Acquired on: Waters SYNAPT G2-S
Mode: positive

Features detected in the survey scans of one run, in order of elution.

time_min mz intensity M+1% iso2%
5.64 425.141 2.0e3 - -
5.64 305.185 1.2e3 - -
5.64 239.059 1.1e3 - -
5.64 117.935 1.0e3 - -
5.72 142.967 1.1e3 - -
5.72 303.075 5.5e2 - -
5.72 415.156 4.5e2 - -
5.77 486.232 2.7e3 - -
5.77 125.097 2.3e3 - -
5.77 345.188 1.6e3 - -
5.77 145.065 1.3e3 - -
5.77 287.102 1.1e3 - -
5.77 535.250 9.1e2 - -
5.77 195.088 5.4e2 - -
5.83 221.117 1.4e3 - -
5.83 309.126 1.4e3 - -
5.83 363.105 1.2e3 - -
5.83 239.126 6.0e2 - -
5.91 117.071 2.7e3 - -
5.91 203.107 2.7e3 - -
5.91 155.086 2.6e3 - -
5.91 115.055 2.4e3 - -
5.91 169.101 2.2e3 - -
5.91 185.133 2.0e3 - -
5.91 195.117 1.8e3 - -
5.91 209.116 1.3e3 - -
5.97 479.151 2.4e3 - -
5.97 293.151 2.3e3 - -
5.97 217.123 2.3e3 - -
5.97 505.205 2.3e3 - -
5.97 263.128 2.0e3 - -
5.97 459.182 1.3e3 - -
5.97 205.086 1.0e3 - -
5.97 171.149 7.7e2 - -
5.97 337.163 6.9e2 - -
5.97 217.105 5.8e2 - -
6.05 427.157 2.0e3 - -
6.05 433.147 2.0e3 - -
6.05 225.110 1.8e3 - -
6.05 279.211 1.2e3 - -
